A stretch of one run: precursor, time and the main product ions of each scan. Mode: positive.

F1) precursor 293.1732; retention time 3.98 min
81.070 (48), 93.070 (56), 95.086 (60), 99.044 (55), 99.081 (58), 105.070 (38), 107.086 (71), 109.066 (39), 109.101 (35), 119.086 (43), 121.103 (40), 123.043 (52), 123.081 (53), 125.060 (35), 125.098 (30), 127.112 (37), 133.101 (37), 147.117 (43), 149.096 (39), 151.112 (39), 275.205 (31), 293.177 (100)

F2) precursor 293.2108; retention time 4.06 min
81.070 (55), 93.071 (60), 95.050 (50), 95.086 (70), 99.044 (63), 99.081 (72), 107.086 (66), 109.065 (51), 109.103 (49), 119.086 (61), 121.101 (53), 123.081 (50), 133.103 (46), 147.117 (50), 149.098 (69), 151.112 (57), 159.117 (44), 163.111 (53), 209.117 (100), 275.205 (44), 277.221 (52), 293.215 (81)

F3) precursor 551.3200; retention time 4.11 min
81.071 (15), 89.060 (20), 95.051 (11), 95.087 (12), 97.066 (11), 99.046 (14), 107.087 (13), 109.066 (13), 125.098 (23), 133.088 (12), 135.082 (11), 137.061 (14), 149.098 (11), 153.056 (12), 165.092 (12), 184.076 (30), 227.131 (12), 251.129 (11), 327.128 (17), 335.182 (38), 359.148 (23), 551.318 (100)

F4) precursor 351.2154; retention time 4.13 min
81.070 (5), 85.066 (3), 93.070 (6), 95.086 (5), 97.066 (3), 99.045 (4), 107.087 (4), 109.066 (3), 109.103 (3), 111.082 (3), 119.086 (3), 121.103 (3), 123.082 (4), 125.098 (3), 133.103 (3), 135.082 (3), 137.098 (3), 147.119 (3), 149.098 (3), 167.109 (3), 333.184 (4), 351.214 (100)

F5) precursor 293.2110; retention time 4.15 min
81.070 (53), 93.070 (63), 95.050 (74), 95.086 (62), 99.044 (48), 99.081 (44), 105.070 (44), 107.086 (76), 109.065 (38), 109.101 (53), 119.087 (50), 121.101 (46), 123.081 (63), 125.098 (48), 127.112 (78), 133.101 (58), 135.119 (37), 149.096 (55), 151.112 (100), 155.106 (41), 159.117 (37), 275.205 (42)

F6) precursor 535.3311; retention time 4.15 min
81.071 (6), 83.050 (6), 89.060 (7), 93.070 (7), 95.050 (6), 95.086 (7), 99.045 (6), 107.086 (9), 109.066 (6), 111.081 (7), 123.080 (7), 125.096 (8), 133.102 (6), 137.059 (7), 147.047 (7), 309.170 (6), 335.183 (8), 393.228 (6), 419.242 (9), 477.288 (9), 517.318 (7), 535.328 (100)

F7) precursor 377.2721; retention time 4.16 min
81.070 (60), 85.065 (53), 93.070 (78), 95.086 (81), 99.044 (57), 105.070 (47), 107.086 (93), 109.065 (69), 109.101 (70), 119.086 (55), 121.101 (75), 123.081 (64), 125.096 (100), 127.112 (63), 133.101 (73), 135.082 (51), 135.119 (46), 147.117 (54), 149.096 (57), 151.114 (51), 155.109 (64), 163.112 (47)

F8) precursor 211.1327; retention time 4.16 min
81.034 (80), 81.070 (47), 83.050 (39), 83.086 (57), 93.070 (39), 95.050 (52), 95.087 (32), 99.044 (44), 105.034 (67), 105.070 (37), 107.086 (40), 111.044 (30), 111.081 (29), 119.087 (39), 133.101 (51), 147.119 (35), 149.060 (100), 153.091 (33), 157.103 (31), 175.114 (39), 193.122 (89), 211.136 (54)

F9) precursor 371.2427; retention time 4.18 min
79.055 (7), 81.070 (9), 83.086 (7), 85.065 (4), 93.070 (5), 95.086 (8), 97.102 (12), 99.044 (4), 107.086 (10), 109.101 (29), 111.081 (5), 119.086 (6), 123.082 (3), 125.096 (17), 137.096 (5), 155.106 (7), 173.117 (11), 199.133 (8), 229.147 (10), 329.193 (8), 353.231 (4), 371.240 (100)

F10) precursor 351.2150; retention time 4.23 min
81.071 (13), 85.066 (9), 93.070 (18), 95.051 (9), 95.086 (15), 99.044 (15), 105.071 (7), 107.086 (17), 109.065 (10), 109.101 (11), 111.082 (7), 119.087 (9), 121.066 (8), 121.101 (9), 123.082 (11), 125.096 (12), 133.103 (10), 135.082 (8), 149.098 (8), 151.112 (11), 333.211 (8), 351.214 (100)

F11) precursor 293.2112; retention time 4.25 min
81.070 (42), 93.070 (48), 95.050 (41), 95.086 (57), 99.081 (48), 105.070 (30), 107.086 (49), 109.066 (29), 109.101 (35), 119.087 (40), 121.101 (39), 123.081 (34), 125.096 (37), 127.112 (37), 133.101 (33), 147.117 (35), 149.096 (51), 151.112 (71), 165.130 (31), 211.079 (42), 275.200 (100), 293.216 (72)

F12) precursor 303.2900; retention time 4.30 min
240.232 (17), 241.235 (100), 242.238 (20)

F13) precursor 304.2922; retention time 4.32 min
240.232 (14), 241.235 (32), 242.238 (100), 243.241 (17)

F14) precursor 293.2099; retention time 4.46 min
81.070 (75), 83.086 (54), 93.070 (100), 95.086 (95), 99.044 (48), 99.081 (48), 107.087 (81), 109.066 (48), 109.102 (67), 111.081 (59), 119.086 (44), 121.101 (53), 123.042 (55), 123.081 (57), 125.096 (85), 127.112 (43), 133.101 (43), 135.080 (48), 135.117 (48), 151.114 (56), 277.221 (54), 293.214 (99)

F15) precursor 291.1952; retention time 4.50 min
81.070 (86), 93.070 (100), 95.050 (53), 95.086 (67), 99.044 (54), 105.070 (57), 107.086 (95), 109.101 (51), 119.086 (59), 121.101 (74), 123.081 (72), 125.096 (80), 133.101 (63), 135.080 (73), 145.101 (70), 147.117 (59), 149.096 (62), 151.112 (69), 163.112 (52), 233.157 (52), 273.189 (84), 275.205 (77)

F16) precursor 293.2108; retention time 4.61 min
79.055 (34), 81.070 (62), 93.070 (54), 95.049 (44), 95.086 (69), 99.045 (32), 99.081 (32), 105.070 (35), 107.049 (44), 107.086 (74), 109.101 (49), 119.087 (42), 121.101 (57), 123.080 (36), 125.096 (45), 133.101 (48), 147.117 (38), 149.096 (61), 151.112 (79), 195.101 (43), 252.230 (42), 275.200 (100)

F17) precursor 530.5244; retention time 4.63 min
240.232 (100), 241.235 (19), 301.284 (44), 302.288 (10)

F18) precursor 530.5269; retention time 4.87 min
89.060 (4), 119.086 (11), 230.248 (4), 240.232 (100), 241.235 (17), 301.284 (43), 302.288 (10)

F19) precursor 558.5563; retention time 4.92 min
89.060 (7), 133.086 (4), 227.127 (4), 230.248 (4), 268.263 (100), 269.266 (22), 329.316 (42), 330.319 (10)

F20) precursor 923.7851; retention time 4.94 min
268.263 (100), 269.266 (18), 329.316 (50), 330.319 (11)

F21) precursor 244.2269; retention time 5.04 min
81.070 (14), 83.086 (14), 85.102 (26), 95.086 (37), 97.102 (20), 107.086 (5), 109.101 (26), 123.117 (6), 125.096 (19), 183.174 (15), 189.112 (18), 226.216 (27), 227.200 (100), 228.204 (20), 244.231 (95)

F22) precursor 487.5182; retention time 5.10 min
230.248 (98), 231.251 (18), 258.279 (100), 259.282 (20)

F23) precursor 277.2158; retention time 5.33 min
79.055 (50), 81.034 (34), 81.070 (100), 91.055 (31), 93.070 (88), 95.050 (45), 95.086 (81), 105.070 (43), 107.086 (72), 109.102 (45), 119.087 (32), 121.101 (48), 123.117 (27), 133.101 (40), 135.117 (48), 147.117 (33), 149.023 (54), 149.132 (27), 151.112 (66), 161.132 (27), 179.107 (27), 235.169 (91)

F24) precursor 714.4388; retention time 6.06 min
89.060 (4), 589.428 (100), 590.431 (39), 591.434 (5), 633.454 (15), 634.457 (13)

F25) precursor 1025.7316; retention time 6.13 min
89.061 (3), 115.113 (1), 117.092 (1), 121.103 (1), 133.087 (2), 173.156 (1), 174.159 (1), 189.096 (1), 208.037 (1), 227.070 (1), 255.236 (1), 307.266 (1), 615.724 (1), 667.937 (1), 1008.240 (1), 1025.731 (100)

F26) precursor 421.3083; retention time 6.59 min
85.077 (1), 89.056 (1), 89.061 (5), 97.102 (1), 110.072 (1), 133.087 (1), 162.981 (1), 180.978 (1), 180.992 (3), 195.124 (1), 200.057 (1), 309.190 (4), 310.195 (1), 355.195 (1), 365.247 (15), 366.250 (7), 421.309 (100)

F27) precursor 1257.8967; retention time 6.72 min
90.955 (2), 117.092 (3), 163.028 (3), 173.155 (3), 481.316 (3), 700.175 (3), 880.180 (3), 990.605 (3), 1205.783 (3), 1257.897 (100)

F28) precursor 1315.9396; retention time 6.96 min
115.113 (6), 152.901 (4), 171.177 (4), 175.161 (5), 649.397 (5), 777.424 (5), 829.219 (7), 1315.937 (100)

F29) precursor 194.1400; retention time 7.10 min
85.077 (49), 95.061 (34), 97.076 (39), 98.072 (22), 109.076 (44), 110.072 (55), 111.092 (77), 112.087 (100), 122.072 (22), 124.087 (31), 135.044 (65), 136.087 (93), 137.109 (30), 138.102 (31), 149.082 (39), 150.104 (26), 151.099 (26), 152.120 (42), 153.113 (57), 177.113 (76), 179.129 (25), 194.143 (67)

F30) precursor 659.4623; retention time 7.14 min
81.071 (1), 85.103 (1), 87.045 (2), 89.060 (9), 97.066 (1), 99.081 (1), 104.081 (1), 115.077 (1), 117.092 (3), 133.088 (5), 171.138 (8), 244.756 (1), 304.790 (1), 309.283 (2), 419.263 (6), 420.264 (1), 659.463 (100)

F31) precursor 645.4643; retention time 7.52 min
87.045 (4), 89.060 (16), 90.978 (22), 133.088 (10), 281.250 (9), 373.237 (8), 577.479 (100), 578.483 (45)

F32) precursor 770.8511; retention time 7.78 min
89.060 (6), 90.977 (33), 158.964 (48), 226.951 (100), 227.959 (4), 286.990 (8), 294.938 (9), 362.926 (23), 430.914 (10)

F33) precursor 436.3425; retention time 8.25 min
149.023 (100), 150.028 (10), 167.036 (19)

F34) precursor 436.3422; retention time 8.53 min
149.025 (100), 150.029 (10), 167.037 (18)

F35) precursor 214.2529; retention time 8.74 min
84.961 (23), 91.083 (2), 95.087 (4), 102.971 (5), 141.010 (2), 157.026 (23), 158.158 (2), 158.918 (2), 158.928 (13), 176.941 (23), 192.951 (12), 194.951 (10), 201.925 (2), 204.936 (18), 214.253 (100)

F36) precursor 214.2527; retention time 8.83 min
84.960 (33), 95.087 (4), 102.972 (5), 120.982 (3), 122.978 (2), 133.102 (2), 151.076 (3), 153.889 (2), 157.028 (26), 158.928 (18), 176.941 (32), 192.951 (11), 194.952 (10), 204.933 (19), 214.253 (100)

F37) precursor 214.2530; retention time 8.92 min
79.002 (2), 84.960 (23), 91.931 (2), 95.087 (4), 102.972 (8), 116.054 (2), 130.934 (2), 137.924 (2), 151.076 (3), 157.026 (20), 158.930 (13), 175.949 (2), 176.938 (32), 192.950 (12), 194.952 (10), 204.937 (11), 214.253 (100)

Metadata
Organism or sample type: Homo sapiens
Instrument: Q Exactive
Preparation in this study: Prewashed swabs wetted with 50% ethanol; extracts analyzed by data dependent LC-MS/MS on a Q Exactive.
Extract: 50% ethanol swab
Material: skin and surface swab
Data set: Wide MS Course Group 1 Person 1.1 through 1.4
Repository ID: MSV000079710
